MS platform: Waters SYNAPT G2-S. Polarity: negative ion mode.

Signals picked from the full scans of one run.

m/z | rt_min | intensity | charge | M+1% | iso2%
516.816 | 13.16 | 6.6e2 | - | - | -
822.713 | 13.16 | 4.8e2 | - | - | -
333.936 | 13.16 | 2.8e2 | - | - | -
349.910 | 13.16 | 2.5e2 | - | - | -
736.750 | 13.24 | 1.5e3 | - | - | -
263.877 | 13.24 | 1.1e3 | - | - | -
254.905 | 13.24 | 7.9e2 | - | - | -
402.907 | 13.24 | 7.8e2 | - | - | -
486.866 | 13.24 | 7.5e2 | - | - | -
474.839 | 13.24 | 7.3e2 | - | - | -
401.911 | 13.24 | 6.8e2 | - | - | -
738.747 | 13.24 | 6.8e2 | - | - | -
822.766 | 13.24 | 6.6e2 | - | - | -
806.734 | 13.24 | 6.2e2 | - | - | -
502.840 | 13.24 | 6.1e2 | - | - | -
350.893 | 13.24 | 4.6e2 | - | - | -
642.759 | 13.24 | 4.6e2 | - | - | -
831.747 | 13.24 | 4.6e2 | - | - | -
586.800 | 13.24 | 4.4e2 | - | - | -
145.923 | 13.24 | 4.0e2 | - | - | -
670.763 | 13.24 | 3.8e2 | - | - | -
796.705 | 13.24 | 3.6e2 | - | - | -
560.797 | 13.24 | 3.6e2 | - | - | -
763.765 | 13.24 | 2.7e2 | - | - | -
838.745 | 13.24 | 2.6e2 | - | - | -
129.976 | 13.30 | 1.1e3 | - | - | -
584.802 | 13.30 | 1.1e3 | - | - | -
638.815 | 13.30 | 1.1e3 | - | - | -
690.827 | 13.30 | 1.1e3 | - | - | -
432.856 | 13.30 | 1.0e3 | - | - | -
334.920 | 13.30 | 9.6e2 | - | - | -
196.947 | 13.30 | 9.4e2 | - | - | -
626.786 | 13.30 | 9.4e2 | - | - | -
722.776 | 13.30 | 9.3e2 | - | - | -
710.749 | 13.30 | 9.1e2 | - | - | -
542.826 | 13.30 | 8.8e2 | - | - | -
458.865 | 13.30 | 8.3e2 | - | - | -
265.873 | 13.30 | 7.7e2 | - | - | -
128.959 | 13.30 | 7.2e2 | - | - | -
848.760 | 13.30 | 6.6e2 | - | - | -
453.924 | 13.30 | 6.5e2 | - | - | -
780.731 | 13.30 | 6.3e2 | - | - | -
752.724 | 13.30 | 5.7e2 | - | - | -
266.930 | 13.30 | 5.2e2 | - | - | -
544.825 | 13.30 | 5.1e2 | - | - | -
476.837 | 13.30 | 4.7e2 | - | - | -
810.755 | 13.30 | 4.5e2 | - | - | -
392.877 | 13.30 | 4.3e2 | - | - | -
596.836 | 13.30 | 4.3e2 | - | - | -
793.778 | 13.30 | 4.1e2 | - | - | -
812.682 | 13.30 | 3.7e2 | - | - | -
644.759 | 13.30 | 3.4e2 | - | - | -
434.853 | 13.30 | 2.9e2 | - | - | -
738.797 | 13.30 | 2.8e2 | - | - | -
776.791 | 13.30 | 2.8e2 | - | - | -
114.988 | 13.44 | 6.5e2 | - | - | -
353.197 | 13.44 | 4.5e2 | - | - | -
134.865 | 13.50 | 1.7e3 | - | - | -
150.915 | 13.50 | 1.6e3 | - | - | -
149.994 | 13.50 | 1.1e3 | - | - | -
132.868 | 13.50 | 9.8e2 | - | - | -
135.971 | 13.50 | 7.8e2 | - | - | -
235.908 | 13.50 | 6.3e2 | - | - | -
136.863 | 13.50 | 4.5e2 | - | - | -
304.868 | 13.50 | 3.9e2 | - | - | -
200.880 | 13.57 | 1.7e3 | - | - | -
280.621 | 13.57 | 1.3e3 | - | - | -
114.933 | 13.57 | 1.3e3 | - | - | -
268.867 | 13.57 | 1.1e3 | - | - | -
168.989 | 13.57 | 9.8e2 | - | - | -
184.877 | 13.57 | 8.6e2 | - | - | -
265.827 | 13.57 | 8.0e2 | - | - | -
166.924 | 13.57 | 4.5e2 | - | - | -
330.839 | 13.57 | 4.0e2 | - | - | -
245.067 | 13.63 | 6.2e2 | - | - | -
324.860 | 13.63 | 4.5e2 | - | - | -
326.902 | 13.63 | 4.1e2 | - | - | -
258.915 | 13.63 | 3.8e2 | - | - | -
238.077 | 13.63 | 3.3e2 | - | - | -
311.831 | 13.63 | 3.0e2 | - | - | -
199.942 | 13.63 | 2.8e2 | - | - | -
232.058 | 13.63 | 1.7e2 | - | - | -
307.855 | 13.71 | 1.5e3 | - | - | -
263.865 | 13.71 | 8.6e2 | - | - | -
135.902 | 13.71 | 7.6e2 | - | - | -
359.870 | 13.71 | 7.5e2 | - | - | -
475.834 | 13.71 | 5.6e2 | - | - | -
391.842 | 13.71 | 5.0e2 | - | - | -
605.754 | 13.71 | 4.5e2 | - | - | -
339.826 | 13.71 | 4.0e2 | - | - | -
416.845 | 13.71 | 3.2e2 | - | - | -
469.781 | 13.71 | 3.1e2 | - | - | -
475.803 | 13.71 | 2.5e2 | - | - | -
318.876 | 13.71 | 2.3e2 | - | - | -
330.844 | 13.71 | 2.0e2 | - | - | -
543.786 | 13.71 | 1.7e2 | - | - | -
149.908 | 13.77 | 1.3e3 | - | - | -
143.935 | 13.77 | 9.7e2 | - | - | -
218.868 | 13.77 | 8.4e2 | - | - | -
323.854 | 13.77 | 7.8e2 | - | - | -
350.857 | 13.77 | 7.1e2 | - | - | -
117.936 | 13.77 | 6.4e2 | - | - | -
237.907 | 13.77 | 5.5e2 | - | - | -
233.931 | 13.77 | 5.1e2 | - | - | -
537.768 | 13.77 | 4.9e2 | - | - | -
395.779 | 13.77 | 4.5e2 | - | - | -
285.908 | 13.77 | 3.7e2 | - | - | -
595.697 | 13.77 | 3.4e2 | - | - | -
575.757 | 13.77 | 3.2e2 | - | - | -
427.750 | 13.77 | 3.0e2 | - | - | -
486.831 | 13.77 | 3.0e2 | - | - | -
531.754 | 13.77 | 2.6e2 | - | - | -
137.899 | 13.77 | 2.6e2 | - | - | -
147.936 | 13.77 | 2.4e2 | - | - | -
673.740 | 13.77 | 2.3e2 | - | - | -
410.812 | 13.77 | 2.1e2 | - | - | -
776.632 | 13.77 | 1.8e2 | - | - | -
424.816 | 13.83 | 1.6e3 | - | - | -
488.827 | 13.83 | 1.1e3 | 1 | 32 | -
371.899 | 13.83 | 1.1e3 | - | - | -
492.802 | 13.83 | 9.7e2 | - | - | -
163.941 | 13.83 | 8.4e2 | - | - | -
482.809 | 13.83 | 8.3e2 | - | - | -
271.874 | 13.83 | 7.9e2 | - | - | -
294.830 | 13.83 | 7.8e2 | - | - | -
211.908 | 13.83 | 7.7e2 | - | - | -
427.856 | 13.83 | 6.9e2 | - | - | -
166.911 | 13.83 | 6.4e2 | - | - | -
206.972 | 13.83 | 5.8e2 | - | - | -
418.845 | 13.83 | 5.4e2 | - | - | -
556.814 | 13.83 | 5.1e2 | - | - | -
229.874 | 13.83 | 4.9e2 | - | - | -
342.823 | 13.83 | 4.9e2 | - | - | -
428.793 | 13.83 | 4.8e2 | - | - | -
196.913 | 13.83 | 4.6e2 | - | - | -
241.900 | 13.83 | 4.5e2 | - | - | -
191.935 | 13.83 | 4.5e2 | - | - | -
495.736 | 13.83 | 4.0e2 | - | - | -
618.787 | 13.83 | 4.0e2 | - | - | -
443.830 | 13.83 | 3.9e2 | - | - | -
178.977 | 13.83 | 3.5e2 | - | - | -
433.872 | 13.83 | 3.0e2 | - | - | -
533.830 | 13.83 | 2.5e2 | - | - | -
222.844 | 13.83 | 2.5e2 | - | - | -
375.842 | 13.83 | 2.4e2 | - | - | -
312.839 | 13.83 | 2.4e2 | - | - | -
425.814 | 13.83 | 2.1e2 | - | - | -
240.905 | 13.90 | 1.1e3 | - | - | -
278.852 | 13.90 | 5.6e2 | - | - | -
459.828 | 13.90 | 5.0e2 | - | - | -
388.801 | 13.90 | 3.5e2 | - | - | -
576.757 | 13.90 | 3.4e2 | - | - | -
260.862 | 13.90 | 3.3e2 | - | - | -
506.769 | 13.90 | 3.0e2 | - | - | -
193.917 | 13.90 | 2.8e2 | - | - | -
190.873 | 13.90 | 2.8e2 | - | - | -
357.866 | 13.90 | 2.4e2 | - | - | -
514.786 | 13.90 | 2.4e2 | - | - | -
505.797 | 13.90 | 2.2e2 | - | - | -
397.819 | 13.90 | 2.0e2 | - | - | -
365.885 | 13.96 | 1.1e3 | - | - | -
550.795 | 13.96 | 2.9e2 | - | - | -
350.852 | 13.96 | 2.9e2 | - | - | -
379.821 | 13.96 | 2.3e2 | - | - | -
563.830 | 13.96 | 1.9e2 | - | - | -
134.988 | 13.96 | 1.8e2 | - | - | -
527.817 | 14.04 | 3.7e2 | - | - | -
330.877 | 14.04 | 3.5e2 | - | - | -
574.756 | 14.04 | 3.0e2 | - | - | -
559.788 | 14.04 | 2.6e2 | - | - | -
624.800 | 14.04 | 2.1e2 | - | - | -
321.857 | 14.04 | 2.0e2 | - | - | -
331.862 | 14.04 | 1.8e2 | - | - | -
644.743 | 14.04 | 1.6e2 | - | - | -
245.858 | 14.10 | 4.4e2 | - | - | -
497.819 | 14.10 | 4.3e2 | - | - | -
478.770 | 14.10 | 2.4e2 | - | - | -
496.783 | 14.10 | 2.2e2 | - | - | -
309.867 | 14.10 | 1.8e2 | - | - | -
582.772 | 14.18 | 2.9e2 | - | - | -
437.846 | 14.18 | 2.6e2 | - | - | -
409.846 | 14.18 | 2.3e2 | - | - | -
349.849 | 14.18 | 2.1e2 | - | - | -
459.818 | 14.18 | 2.0e2 | - | - | -
272.876 | 14.23 | 3.2e2 | - | - | -
227.885 | 14.23 | 3.0e2 | - | - | -
291.863 | 14.23 | 1.9e2 | - | - | -
408.849 | 14.23 | 1.7e2 | - | - | -
197.901 | 14.29 | 2.5e2 | - | - | -
439.822 | 14.29 | 2.5e2 | - | - | -
466.849 | 14.29 | 1.4e2 | - | - | -
231.870 | 14.37 | 1.8e2 | - | - | -
511.848 | 14.37 | 1.7e2 | - | - | -
227.880 | 14.37 | 1.6e2 | - | - | -
491.800 | 14.42 | 2.8e2 | - | - | -
410.784 | 14.42 | 2.3e2 | - | - | -
582.879 | 14.42 | 1.8e2 | - | - | -
398.855 | 14.50 | 1.8e2 | - | - | -
679.762 | 14.50 | 1.3e2 | - | - | -
197.892 | 14.56 | 2.2e2 | - | - | -
229.912 | 14.56 | 1.9e2 | - | - | -
339.915 | 14.56 | 1.5e2 | - | - | -
331.843 | 14.56 | 1.3e2 | - | - | -
